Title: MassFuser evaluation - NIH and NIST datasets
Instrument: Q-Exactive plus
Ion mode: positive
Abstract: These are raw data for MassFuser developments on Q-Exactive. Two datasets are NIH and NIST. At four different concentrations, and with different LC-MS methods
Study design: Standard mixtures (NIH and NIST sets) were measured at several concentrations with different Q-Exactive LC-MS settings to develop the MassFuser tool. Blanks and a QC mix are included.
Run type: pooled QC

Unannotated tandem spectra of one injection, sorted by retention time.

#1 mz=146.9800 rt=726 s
mz_values = np.array([64.9276, 84.9598, 105.9536, 123.9644, 124.0149])
intensity_values = np.array([17, 6, 9, 100, 22])

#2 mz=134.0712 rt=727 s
mz_values = np.array([64.9276, 71.0295, 74.9380, 79.1085, 84.9599, 88.0217, 89.0021, 90.0008, 91.0005, 92.9497, 99.0060, 100.0059, 107.0489, 115.9641, 119.9571, 134.0712])
intensity_values = np.array([5, 9, 4, 3, 8, 3, 6, 61, 22, 9, 34, 8, 7, 5, 8, 100])

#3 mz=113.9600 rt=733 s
mz_values = np.array([55.9349, 62.0242, 71.0294, 71.9297, 72.0811, 72.9374, 80.0346, 90.0007, 90.9479, 91.0008, 91.9995, 96.0807, 99.0062, 100.0058])
intensity_values = np.array([6, 5, 100, 6, 5, 25, 25, 16, 9, 27, 4, 5, 13, 8])

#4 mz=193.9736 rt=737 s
mz_values = np.array([58.0656, 107.0491, 135.0441])
intensity_values = np.array([32, 4, 100])

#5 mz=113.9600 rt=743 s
mz_values = np.array([55.9349, 62.0241, 71.0294, 71.9297, 72.0810, 72.9374, 80.0345, 90.0007, 90.9476, 91.0010, 96.0807, 99.0059, 100.0059, 113.9639])
intensity_values = np.array([7, 6, 100, 7, 4, 28, 20, 21, 11, 24, 5, 14, 7, 4])

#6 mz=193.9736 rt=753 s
mz_values = np.array([58.0656, 107.0491, 135.0441])
intensity_values = np.array([34, 5, 100])

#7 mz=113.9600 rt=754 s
mz_values = np.array([55.9349, 62.0242, 71.0294, 71.9297, 72.9374, 80.0347, 90.0008, 90.9478, 91.0009, 91.9998, 96.0808, 99.0061, 100.0060])
intensity_values = np.array([5, 6, 100, 7, 26, 19, 28, 11, 26, 4, 5, 11, 6])

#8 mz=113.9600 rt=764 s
mz_values = np.array([55.9349, 62.0241, 71.0294, 71.9297, 72.9374, 80.0346, 90.0007, 90.9479, 91.0009, 91.9996, 96.0808, 99.0060, 100.0060, 100.0244])
intensity_values = np.array([8, 5, 100, 8, 24, 20, 18, 13, 27, 6, 5, 11, 9, 4])

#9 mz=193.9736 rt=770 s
mz_values = np.array([58.0656, 107.0493, 135.0441])
intensity_values = np.array([33, 5, 100])

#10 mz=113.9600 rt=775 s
mz_values = np.array([55.9348, 62.0241, 71.0294, 71.9296, 72.0811, 72.9374, 79.0545, 80.0346, 90.0007, 90.9477, 91.0009, 96.0809, 99.0059, 100.0058, 113.9636])
intensity_values = np.array([5, 6, 100, 6, 5, 27, 4, 14, 27, 12, 31, 7, 13, 5, 4])

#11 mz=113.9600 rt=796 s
mz_values = np.array([55.9350, 62.0243, 71.0294, 71.9296, 72.9374, 80.0345, 81.9961, 90.0007, 90.9478, 91.0008, 96.0808, 99.0061, 100.0061])
intensity_values = np.array([5, 7, 100, 7, 20, 19, 4, 21, 8, 23, 4, 15, 7])

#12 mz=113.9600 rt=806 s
mz_values = np.array([55.9348, 62.0243, 71.0294, 71.9296, 72.9373, 79.0543, 80.0346, 90.0008, 90.9477, 91.0009, 99.0061, 100.0058, 100.0242, 113.9636])
intensity_values = np.array([7, 8, 100, 7, 27, 5, 22, 26, 12, 32, 16, 10, 5, 4])

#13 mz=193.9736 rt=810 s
mz_values = np.array([58.0656, 135.0441])
intensity_values = np.array([30, 100])

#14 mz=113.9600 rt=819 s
mz_values = np.array([55.9350, 62.0243, 71.0294, 71.9297, 72.9374, 80.0346, 90.0007, 90.9477, 91.0008, 96.0808, 99.0062, 100.0060, 100.0245])
intensity_values = np.array([5, 4, 100, 6, 23, 22, 24, 12, 28, 6, 13, 11, 4])

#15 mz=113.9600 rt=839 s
mz_values = np.array([55.9349, 62.0243, 71.0294, 71.9296, 72.9374, 73.0763, 80.0346, 90.0008, 90.9478, 91.0007, 99.0061, 100.0059, 113.9639])
intensity_values = np.array([6, 6, 100, 6, 24, 4, 24, 28, 9, 30, 19, 11, 4])

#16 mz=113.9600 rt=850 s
mz_values = np.array([55.9349, 62.0242, 71.0294, 71.9295, 72.9374, 79.0544, 80.0346, 90.0008, 90.9477, 91.0009, 99.0061, 100.0059])
intensity_values = np.array([5, 6, 100, 5, 20, 4, 15, 26, 8, 30, 17, 12])

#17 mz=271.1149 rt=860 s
mz_values = np.array([84.9271, 88.0147, 92.8795, 125.9810, 130.8926, 192.9113, 239.7929, 245.1286, 271.1152])
intensity_values = np.array([6, 6, 8, 7, 8, 9, 7, 6, 100])

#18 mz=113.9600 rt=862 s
mz_values = np.array([71.0294, 71.9296, 72.9374, 73.0764, 80.0346, 90.0007, 90.9475, 91.0009, 99.0061, 100.0059])
intensity_values = np.array([100, 6, 18, 4, 19, 25, 6, 35, 17, 14])

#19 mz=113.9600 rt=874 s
mz_values = np.array([55.9348, 59.0608, 62.0242, 71.0294, 71.9296, 72.9374, 79.0544, 80.0346, 90.0007, 90.9478, 91.0008, 96.0807, 99.0060, 100.0059])
intensity_values = np.array([5, 5, 4, 100, 9, 22, 4, 16, 29, 10, 27, 7, 19, 12])

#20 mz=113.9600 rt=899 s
mz_values = np.array([59.0609, 71.0295, 71.9297, 72.9375, 73.0762, 79.0545, 80.0347, 90.0009, 90.9479, 91.0009, 96.0809, 99.0061, 100.0060])
intensity_values = np.array([5, 100, 6, 18, 4, 5, 17, 30, 7, 26, 4, 14, 11])

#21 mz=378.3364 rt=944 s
mz_values = np.array([71.0861, 73.0293, 181.7932, 184.0745, 262.2538, 348.3812, 378.3348])
intensity_values = np.array([7, 6, 5, 11, 8, 6, 100])

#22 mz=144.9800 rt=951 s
mz_values = np.array([62.9295, 84.9599, 85.0398, 103.9557, 116.9722, 121.9663])
intensity_values = np.array([17, 8, 11, 10, 5, 100])

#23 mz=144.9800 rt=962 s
mz_values = np.array([62.9295, 84.9599, 85.0398, 103.9556, 121.9663])
intensity_values = np.array([16, 6, 9, 10, 100])

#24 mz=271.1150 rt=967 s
mz_values = np.array([55.9254, 63.0595, 128.9217, 230.1415, 260.7891, 271.1160])
intensity_values = np.array([5, 5, 6, 6, 6, 100])

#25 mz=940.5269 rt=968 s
mz_values = np.array([86.0964, 146.9818, 194.9338, 318.1505, 343.3753, 381.7630, 408.3056, 621.4813, 709.5201, 907.8873])
intensity_values = np.array([57, 100, 7, 8, 7, 8, 8, 13, 10, 7])

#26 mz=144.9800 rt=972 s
mz_values = np.array([62.9295, 84.9598, 85.0398, 103.9555, 116.9719, 121.9662, 144.9822])
intensity_values = np.array([16, 6, 9, 11, 4, 100, 4])

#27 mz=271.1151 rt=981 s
mz_values = np.array([148.0868, 202.8191, 259.9465, 271.1153])
intensity_values = np.array([11, 8, 8, 100])

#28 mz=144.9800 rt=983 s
mz_values = np.array([62.9295, 84.9598, 85.0397, 103.9555, 121.9662])
intensity_values = np.array([16, 5, 10, 10, 100])

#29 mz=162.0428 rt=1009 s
mz_values = np.array([58.0655, 84.9597, 105.0340, 116.9721, 121.0160, 128.9509, 132.9663, 139.0267, 139.9821, 162.0429])
intensity_values = np.array([7, 13, 8, 10, 76, 7, 7, 77, 15, 100])

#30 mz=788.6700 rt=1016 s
mz_values = np.array([86.0965, 184.0734, 185.0770])
intensity_values = np.array([11, 100, 10])

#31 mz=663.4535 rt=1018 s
mz_values = np.array([57.0703, 137.0137, 327.0781, 351.0103, 358.7074, 383.1400, 439.2046, 495.2668, 551.3271, 552.3336, 599.4578, 607.3884])
intensity_values = np.array([41, 5, 24, 6, 6, 43, 73, 100, 51, 7, 7, 22])

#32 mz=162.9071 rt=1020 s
mz_values = np.array([84.9598, 105.0336, 116.9729, 121.0162, 122.0705, 139.0269, 139.9826])
intensity_values = np.array([22, 61, 16, 94, 24, 100, 27])

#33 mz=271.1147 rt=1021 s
mz_values = np.array([230.1414, 271.1155])
intensity_values = np.array([10, 100])

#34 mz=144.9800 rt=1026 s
mz_values = np.array([62.9295, 85.0398, 103.9556, 121.9662, 144.9822])
intensity_values = np.array([16, 8, 10, 100, 4])

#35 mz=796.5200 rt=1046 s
mz_values = np.array([86.0966, 146.9818, 162.9559, 184.0734, 185.0761])
intensity_values = np.array([24, 5, 16, 100, 5])

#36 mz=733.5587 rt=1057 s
mz_values = np.array([86.0966, 124.9999, 184.0735, 185.0770])
intensity_values = np.array([10, 5, 100, 14])

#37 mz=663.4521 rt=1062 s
mz_values = np.array([57.0704, 60.0792, 69.9560, 70.8963, 137.0718, 137.1189, 327.0781, 383.1404, 439.2051, 495.2664, 496.2704, 523.9068, 551.3287, 607.3905])
intensity_values = np.array([28, 5, 5, 6, 6, 6, 42, 49, 63, 100, 13, 7, 70, 21])

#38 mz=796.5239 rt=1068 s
mz_values = np.array([86.0965, 146.9815, 162.9559, 184.0734, 185.0770])
intensity_values = np.array([31, 6, 20, 100, 6])

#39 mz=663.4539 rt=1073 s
mz_values = np.array([57.0704, 64.8934, 100.8847, 153.1967, 157.9361, 216.8142, 327.0786, 336.3123, 383.1407, 428.0875, 439.2031, 440.2099, 440.5398, 495.2667, 496.2695, 551.3276, 607.3899])
intensity_values = np.array([27, 5, 6, 7, 5, 6, 29, 7, 47, 7, 55, 7, 7, 100, 13, 58, 25])

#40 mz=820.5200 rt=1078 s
mz_values = np.array([86.0965, 146.9819, 162.9562, 184.0734, 185.0771])
intensity_values = np.array([37, 19, 14, 100, 6])

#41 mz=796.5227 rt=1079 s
mz_values = np.array([86.0965, 125.0000, 146.9819, 162.9557, 184.0735, 185.0770])
intensity_values = np.array([31, 6, 6, 15, 100, 4])

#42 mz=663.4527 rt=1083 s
mz_values = np.array([57.0704, 59.0495, 135.0872, 165.9938, 327.0774, 383.1415, 393.1989, 439.2037, 440.2056, 495.2659, 496.2685, 551.3251, 607.3918, 626.6896])
intensity_values = np.array([31, 9, 5, 5, 12, 41, 5, 63, 7, 100, 10, 34, 23, 6])

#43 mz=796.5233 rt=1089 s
mz_values = np.array([86.0966, 124.9999, 146.9820, 162.9557, 184.0734, 185.0768])
intensity_values = np.array([32, 5, 7, 19, 100, 7])

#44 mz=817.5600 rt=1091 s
mz_values = np.array([86.0965, 146.9818, 184.0734, 185.0770])
intensity_values = np.array([15, 11, 100, 9])

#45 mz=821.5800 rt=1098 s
mz_values = np.array([86.0966, 146.9821, 162.9553, 184.0733, 570.5248])
intensity_values = np.array([59, 34, 5, 100, 7])

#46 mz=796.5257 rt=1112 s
mz_values = np.array([86.0965, 124.9999, 146.9813, 162.9557, 184.0733, 185.0763])
intensity_values = np.array([31, 4, 7, 16, 100, 8])

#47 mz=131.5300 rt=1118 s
mz_values = np.array([88.0043, 89.0020, 97.0096, 98.0072, 115.9641, 116.9723, 117.9596])
intensity_values = np.array([100, 24, 54, 12, 21, 5, 5])

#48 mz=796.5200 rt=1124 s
mz_values = np.array([86.0965, 125.0001, 162.9559, 184.0735, 185.0770])
intensity_values = np.array([22, 5, 11, 100, 7])

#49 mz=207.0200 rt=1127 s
mz_values = np.array([73.0653, 83.0603, 84.9599, 102.9706, 115.9641, 116.9726, 124.0870, 125.9867, 133.9748, 143.9966, 148.0868, 149.0598, 149.0707, 165.1138, 165.9908, 166.0974, 184.0023, 190.0966])
intensity_values = np.array([4, 5, 38, 5, 100, 5, 15, 5, 33, 7, 5, 11, 6, 49, 6, 11, 11, 5])

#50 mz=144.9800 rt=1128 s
mz_values = np.array([62.9295, 85.0398, 103.9556, 121.9662, 144.9823])
intensity_values = np.array([16, 5, 11, 100, 4])

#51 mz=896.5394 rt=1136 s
mz_values = np.array([57.0705, 71.0861, 86.0965, 146.9818, 645.4889])
intensity_values = np.array([4, 5, 59, 100, 14])
